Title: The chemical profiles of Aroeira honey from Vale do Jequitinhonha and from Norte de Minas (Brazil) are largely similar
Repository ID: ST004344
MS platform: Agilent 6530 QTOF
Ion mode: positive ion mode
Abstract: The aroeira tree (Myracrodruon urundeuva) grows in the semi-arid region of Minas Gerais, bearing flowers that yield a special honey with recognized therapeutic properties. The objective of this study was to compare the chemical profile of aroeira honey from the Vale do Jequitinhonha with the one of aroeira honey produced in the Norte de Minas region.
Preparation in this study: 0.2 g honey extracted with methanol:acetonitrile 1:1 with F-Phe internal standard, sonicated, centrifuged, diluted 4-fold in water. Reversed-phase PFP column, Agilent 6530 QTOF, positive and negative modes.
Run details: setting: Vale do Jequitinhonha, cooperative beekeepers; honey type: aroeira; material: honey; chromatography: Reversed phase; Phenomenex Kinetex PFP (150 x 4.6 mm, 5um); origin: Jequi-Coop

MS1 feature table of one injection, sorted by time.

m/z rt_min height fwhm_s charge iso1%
353.305 10.37 9.5e2 9 - -
105.033 10.37 9.4e2 17 - -
109.077 10.38 1.2e3 4 - -
207.033 10.38 1.1e3 22 - -
266.118 10.39 3.9e3 4 - -
315.154 10.39 1.5e3 20 - -
137.096 10.39 1.4e3 3 - -
201.124 10.39 1.3e3 14 - -
170.997 10.39 9.3e2 9 - -
234.149 10.39 1.4e3 15 - -
349.181 10.39 1.2e3 12 - -
110.073 10.39 1.1e3 9 - -
207.099 10.40 1.6e3 5 - -
311.141 10.40 1.1e3 24 - -
293.126 10.40 9.6e2 4 - -
149.097 10.41 3.6e3 5 - -
267.117 10.41 2.4e3 4 - -
200.059 10.41 1.9e3 3 - -
414.270 10.41 1.7e3 56 - -
132.101 10.41 1.2e3 22 - -
351.171 10.42 3.7e3 7 - -
121.100 10.42 1.9e3 13 - -
114.092 10.42 1.5e3 11 - -
217.105 10.42 1.3e3 13 - -
365.106 10.42 1.0e3 17 - -
223.064 10.42 1.0e3 19 - -
288.124 10.42 9.7e2 4 - -
233.136 10.42 9.6e2 16 - -
348.124 10.42 9.5e2 9 - -
503.307 10.43 1.6e3 4 - -
520.333 10.43 1.5e3 4 - -
321.095 10.43 9.8e2 20 - -
197.073 10.44 1.6e3 5 - -
229.017 10.44 1.4e3 5 - -
111.083 10.44 1.2e3 7 - -
407.223 10.44 1.2e3 6 - -
139.074 10.44 9.7e2 9 - -
293.098 10.44 1.7e3 4 - -
287.111 10.44 1.6e3 16 - -
219.058 10.44 1.6e3 7 - -
235.025 10.44 1.1e3 8 - -
377.170 10.44 1.1e3 7 - -
189.128 10.45 3.0e3 7 - -
138.090 10.45 1.9e3 9 - -
393.297 10.45 1.9e3 21 - -
371.152 10.45 1.8e3 5 - -
124.991 10.45 1.5e3 10 - -
211.005 10.45 1.4e3 6 - -
311.022 10.45 1.4e3 8 - -
343.174 10.45 1.4e3 6 - -
352.173 10.45 1.3e3 7 - -
313.172 10.45 1.2e3 11 - -
273.101 10.45 1.1e3 3 - -
377.122 10.45 1.0e3 5 - -
147.114 10.45 9.5e2 5 - -
197.068 10.46 1.7e3 6 - -
263.127 10.46 1.7e3 4 - -
393.106 10.46 1.5e3 4 - -
387.133 10.46 1.2e3 5 - -
123.117 10.47 3.4e3 6 - -
195.033 10.47 2.6e3 9 1 23
356.179 10.47 2.3e3 6 - -
373.151 10.47 1.3e3 6 - -
362.150 10.48 2.3e3 6 - -
312.165 10.48 1.4e3 7 - -
241.042 10.48 1.0e3 5 - -
261.046 10.48 9.4e2 7 - -
539.267 10.49 1.2e3 4 - -
348.086 10.49 9.8e2 13 - -
385.149 10.50 1.4e3 8 - -
312.161 10.50 1.3e3 6 - -
216.978 10.50 1.0e3 20 - -
227.112 10.50 1.0e3 7 - -
374.198 10.50 1.4e3 4 - -
125.096 10.50 1.0e3 5 - -
200.060 10.51 2.4e3 9 - -
249.145 10.51 1.3e3 4 - -
116.978 10.51 1.3e3 5 - -
197.049 10.52 3.4e3 6 - -
223.062 10.52 1.1e3 17 - -
377.215 10.52 1.0e3 8 - -
315.158 10.53 1.5e3 12 - -
243.940 10.53 1.1e3 15 - -
207.033 10.53 9.3e2 6 - -
167.036 10.54 1.2e3 9 - -
353.301 10.54 1.2e3 5 - -
317.119 10.54 1.1e3 6 - -
303.177 10.55 1.6e3 14 - -
311.102 10.55 1.6e3 7 - -
363.116 10.55 1.1e3 12 - -
254.082 10.55 1.1e3 3 - -
122.055 10.55 1.0e3 9 - -
199.065 10.55 2.0e3 7 - -
318.160 10.55 1.1e3 8 - -
213.071 10.56 1.2e3 6 - -
109.075 10.57 1.6e3 8 - -
155.070 10.57 1.3e3 7 - -
477.203 10.58 3.5e3 4 1 32
179.143 10.58 2.9e3 33 - -
173.081 10.58 2.3e3 7 - -
217.105 10.58 2.1e3 8 - -
281.094 10.58 1.6e3 6 - -
158.191 10.58 9.4e2 8 - -
369.148 10.58 9.3e2 7 - -
175.114 10.58 9.2e2 6 - -
217.109 10.59 2.4e3 8 - -
133.064 10.59 1.2e3 4 - -
335.141 10.59 9.7e2 12 - -
339.136 10.61 2.5e3 5 - -
216.122 10.61 1.0e3 12 - -
350.104 10.61 9.4e2 10 - -
109.066 10.61 2.9e3 3 - -
363.128 10.61 1.0e3 4 - -
251.126 10.62 3.0e3 5 1 28
388.130 10.62 1.4e3 39 - -
177.023 10.62 1.0e3 5 - -
124.038 10.62 9.7e2 11 - -
443.250 10.62 9.7e2 5 - -
113.964 10.63 2.1e3 11 - -
355.103 10.63 1.6e3 3 - -
181.075 10.63 1.3e3 8 - -
189.052 10.63 1.1e3 4 - -
460.277 10.64 1.8e3 6 - -
170.996 10.64 1.0e3 13 - -
163.121 10.64 9.4e2 12 - -
517.225 10.65 1.7e3 5 - -
317.122 10.65 1.4e3 5 - -
345.154 10.65 1.1e3 17 - -
301.192 10.66 1.3e3 5 - -
285.123 10.66 1.2e3 11 - -
149.114 10.66 1.0e3 4 - -
234.147 10.66 9.6e2 8 - -
213.067 10.66 9.4e2 6 - -
127.074 10.66 1.3e3 19 - -
133.101 10.66 1.3e3 13 - -
356.177 10.66 1.2e3 9 - -
441.297 10.66 9.8e2 25 - -
327.144 10.66 9.3e2 5 - -
135.045 10.67 2.0e3 6 - -
309.125 10.67 1.1e3 10 - -
227.112 10.67 1.1e3 4 - -
314.129 10.68 3.4e3 4 - -
455.180 10.68 3.2e3 4 1 31
315.158 10.68 1.8e3 6 - -
365.105 10.68 1.2e3 8 - -
261.123 10.69 1.8e3 5 - -
210.125 10.69 1.2e3 17 - -
165.091 10.69 1.2e3 8 - -
223.004 10.70 2.4e3 3 - -
265.056 10.70 2.0e3 5 - -
239.088 10.70 1.9e3 19 - -
383.127 10.70 1.9e3 6 - -
220.097 10.70 1.6e3 5 - -
210.122 10.70 1.2e3 8 - -
245.099 10.70 1.1e3 3 - -
292.989 10.70 1.1e3 4 - -
263.090 10.70 1.1e3 6 - -
243.941 10.70 1.0e3 3 - -
107.048 10.70 9.6e2 9 - -
281.036 10.71 3.1e3 5 - -
431.102 10.71 2.9e3 4 - -
151.075 10.71 2.5e3 6 - -
161.061 10.71 1.9e3 15 - -
119.048 10.71 1.2e3 6 - -
350.109 10.71 1.2e3 7 - -
564.356 10.71 1.1e3 5 - -
174.090 10.71 9.8e2 5 - -
261.046 10.71 9.2e2 4 - -
223.006 10.71 3.4e3 4 - -
179.069 10.71 2.4e3 5 - -
144.175 10.71 2.4e3 16 - -
219.061 10.71 2.4e3 5 - -
105.070 10.71 2.0e3 20 - -
333.005 10.71 1.8e3 4 - -
134.071 10.71 1.6e3 5 - -
118.040 10.71 1.1e3 5 - -
215.127 10.71 9.8e2 10 - -
333.155 10.72 2.4e3 3 - -
135.079 10.72 1.8e3 7 - -
110.071 10.72 1.1e3 8 - -
281.097 10.72 9.2e2 7 - -
335.101 10.73 2.8e3 20 - -
285.125 10.73 1.9e3 6 - -
109.071 10.73 1.8e3 5 - -
245.077 10.73 1.5e3 10 - -
211.027 10.73 1.3e3 7 - -
289.125 10.73 1.1e3 16 - -
348.125 10.73 1.0e3 10 - -
165.055 10.74 2.0e3 8 - -
120.045 10.74 1.6e3 3 - -
348.081 10.74 1.3e3 6 - -
284.121 10.74 1.2e3 3 - -
109.029 10.74 1.1e3 9 - -
241.944 10.75 2.5e3 238 - -
261.119 10.75 1.8e3 4 - -
268.063 10.75 9.8e2 11 - -
244.942 10.76 1.6e3 6 - -
150.127 10.76 1.6e3 12 - -
279.160 10.76 1.5e3 10 - -
371.167 10.76 1.5e3 5 - -
263.118 10.76 1.0e3 6 - -
223.065 10.76 9.7e2 5 - -
118.065 10.77 2.8e3 6 - -
367.066 10.77 1.9e3 20 - -
393.300 10.77 1.5e3 4 - -
373.184 10.77 1.3e3 4 - -
265.102 10.77 1.0e3 8 - -
363.130 10.77 2.2e3 3 - -
158.061 10.77 2.1e3 5 - -
371.128 10.77 1.9e3 3 - -
159.084 10.77 1.1e3 11 - -
214.017 10.77 1.0e3 3 - -
346.128 10.78 1.3e3 7 - -
223.093 10.78 1.3e3 7 - -
339.141 10.78 9.7e2 5 - -
137.096 10.79 1.6e3 10 - -
261.124 10.80 1.8e3 6 - -
128.951 10.80 1.6e3 25 - -
399.148 10.80 1.0e3 14 - -
150.092 10.81 2.3e3 6 - -
145.075 10.81 1.8e3 3 - -
369.064 10.81 1.1e3 9 - -
309.121 10.81 1.1e3 4 - -
119.086 10.82 1.6e3 20 - -
303.147 10.82 1.4e3 17 - -
139.077 10.82 1.2e3 6 - -
136.078 10.82 1.1e3 10 - -
313.180 10.82 1.1e3 4 - -
172.113 10.82 9.7e2 9 - -
209.115 10.82 2.5e3 6 - -
271.115 10.82 2.4e3 8 - -
393.298 10.82 2.2e3 54 - -
163.112 10.82 1.5e3 5 - -
307.083 10.82 1.3e3 4 - -
279.164 10.82 1.2e3 5 - -
285.129 10.82 1.2e3 11 - -
400.215 10.82 1.1e3 5 - -
369.057 10.82 9.7e2 3 - -
204.980 10.82 9.7e2 17 - -
277.103 10.82 9.2e2 4 - -
245.115 10.83 3.6e3 4 1 18
205.122 10.83 3.2e3 5 - -
165.091 10.83 1.8e3 9 - -
139.074 10.83 1.5e3 7 - -
164.930 10.83 1.2e3 5 - -
187.110 10.83 1.1e3 5 - -
305.067 10.83 9.8e2 9 - -
141.002 10.83 9.5e2 12 - -
195.135 10.83 9.2e2 3 - -
267.113 10.84 3.2e3 25 - -
135.117 10.84 2.0e3 4 - -
177.127 10.84 1.5e3 5 - -
120.908 10.84 1.1e3 4 - -
308.089 10.84 1.1e3 41 - -
201.123 10.85 1.6e3 31 - -
111.084 10.85 1.6e3 6 - -
261.044 10.85 1.4e3 16 - -
261.129 10.86 2.0e3 12 - -
943.990 10.86 1.8e3 6 - -
439.187 10.87 2.2e3 4 1 29
152.904 10.87 1.2e3 14 - -
121.102 10.87 1.2e3 12 - -
204.888 10.87 1.1e3 9 - -
445.796 10.88 3.0e3 113 - -
297.241 10.88 2.7e3 20 - -
365.116 10.88 2.0e3 4 - -
273.181 10.88 1.4e3 4 - -
265.107 10.88 1.3e3 9 - -
111.044 10.88 1.3e3 34 - -
372.217 10.88 1.1e3 6 - -
313.175 10.88 1.0e3 24 - -
352.212 10.88 4.0e3 4 1 35
111.091 10.88 1.7e3 8 - -
116.931 10.88 1.7e3 7 - -
125.096 10.88 1.3e3 15 - -
126.968 10.88 1.3e3 22 - -
279.159 10.88 1.2e3 13 - -
289.125 10.88 9.4e2 13 - -
175.008 10.89 2.0e3 4 - -
285.123 10.89 1.7e3 6 - -
253.105 10.89 1.5e3 6 - -
325.212 10.89 1.1e3 4 - -
257.071 10.90 1.1e3 9 - -
273.099 10.90 1.1e3 5 - -
441.298 10.90 9.5e2 10 - -
367.130 10.90 9.2e2 6 - -
195.100 10.91 1.5e3 4 - -
331.134 10.91 1.3e3 5 - -
504.301 10.91 1.3e3 5 - -
357.192 10.91 1.2e3 6 - -
241.105 10.91 1.2e3 5 - -
217.048 10.91 1.2e3 10 - -
327.140 10.91 1.1e3 19 - -
104.107 10.91 9.3e2 32 - -
315.156 10.92 2.5e3 13 - -
159.082 10.92 1.1e3 10 - -
347.203 10.93 2.4e3 15 - -
146.063 10.93 1.2e3 5 - -
345.155 10.93 1.1e3 6 - -
348.208 10.93 9.8e2 4 - -
111.080 10.93 1.2e3 3 - -
442.802 10.93 1.1e3 9 - -
223.062 10.93 1.1e3 14 - -
216.979 10.93 1.0e3 8 - -
318.166 10.94 2.7e3 5 - -
427.100 10.94 1.8e3 14 - -
311.141 10.94 1.4e3 6 - -
326.145 10.94 1.3e3 4 - -
387.161 10.94 1.1e3 7 - -
153.137 10.94 1.1e3 15 - -
193.049 10.94 1.1e3 8 - -
477.823 10.94 1.0e3 36 - -
349.180 10.94 1.0e3 4 - -
363.168 10.94 9.6e2 15 - -
263.127 10.95 3.1e3 5 - -
365.103 10.95 1.7e3 4 - -
124.081 10.95 1.1e3 6 - -
446.797 10.95 9.9e2 40 - -
293.128 10.96 2.3e3 5 - -
287.147 10.96 1.4e3 3 - -
167.107 10.96 1.3e3 11 - -
137.101 10.96 1.3e3 8 - -
360.176 10.96 1.1e3 3 - -
223.096 10.96 1.0e3 11 - -
319.087 10.97 3.3e3 4 1 23
325.105 10.97 2.7e3 3 - -
265.023 10.97 1.3e3 22 - -
369.063 10.97 1.1e3 5 - -
409.090 10.97 1.1e3 11 - -
333.152 10.98 2.9e3 9 - -
371.167 10.98 2.3e3 6 - -
187.084 10.98 1.4e3 5 - -
348.087 10.98 1.4e3 10 - -
353.154 10.98 1.0e3 4 - -
344.137 10.98 1.0e3 4 - -
162.112 10.98 1.2e3 11 - -
453.344 10.98 1.1e3 3 - -
449.793 10.98 1.1e3 30 - -
239.085 10.98 1.0e3 4 - -
121.102 10.99 1.0e3 8 - -
241.070 10.99 1.0e3 6 - -
325.271 10.99 9.9e2 4 - -
321.130 11.00 2.7e3 6 - -
475.324 11.00 1.8e3 4 - -
273.097 11.00 9.4e2 10 - -
144.046 11.01 1.1e3 4 - -
189.127 11.01 1.1e3 6 - -
188.071 11.01 9.8e2 5 - -
305.069 11.01 9.4e2 4 - -
138.102 11.01 9.3e2 9 - -
247.131 11.02 2.9e3 5 - -
449.788 11.02 1.0e3 12 - -
135.081 11.03 1.4e3 16 - -
216.983 11.03 1.0e3 3 - -
209.114 11.04 3.1e3 6 - -
227.117 11.04 1.4e3 5 - -
233.139 11.04 1.0e3 5 - -
150.128 11.04 1.9e3 5 - -
162.058 11.04 1.8e3 6 - -
344.148 11.04 1.5e3 10 - -
324.142 11.04 1.2e3 5 - -
323.140 11.05 3.0e3 5 - -
205.098 11.05 1.3e3 4 - -
147.117 11.05 1.1e3 8 - -
133.103 11.05 1.1e3 10 - -
144.101 11.06 1.1e3 27 - -
345.150 11.06 1.1e3 4 - -
255.269 11.06 1.0e3 10 - -
274.174 11.07 1.4e3 5 - -
455.179 11.07 1.2e3 6 - -
307.108 11.07 1.1e3 5 - -
109.075 11.08 2.2e3 40 - -
126.968 11.08 1.4e3 4 - -
179.070 11.08 1.3e3 10 - -
350.104 11.08 1.1e3 22 - -
111.087 11.08 1.0e3 5 - -
122.056 11.08 1.0e3 19 - -
397.140 11.09 3.9e3 4 1 26
387.096 11.09 2.1e3 4 - -
398.142 11.09 1.4e3 4 - -
348.123 11.09 1.4e3 22 - -
309.127 11.09 1.2e3 24 - -
234.149 11.09 1.2e3 22 - -
223.067 11.09 9.3e2 7 - -
365.111 11.09 2.5e3 7 - -
351.135 11.09 1.4e3 5 - -
401.117 11.09 1.0e3 5 - -
228.065 11.09 1.0e3 6 - -
391.128 11.09 9.7e2 4 - -
352.098 11.09 9.3e2 10 - -
221.086 11.10 1.3e3 4 - -
134.893 11.10 1.1e3 19 - -
335.140 11.10 9.8e2 3 - -
285.133 11.11 1.8e3 4 - -
305.157 11.11 1.2e3 15 - -
128.954 11.11 1.1e3 5 - -
152.983 11.11 9.3e2 14 - -
201.079 11.12 1.8e3 6 - -
285.130 11.12 1.7e3 6 - -
229.142 11.12 1.5e3 9 - -
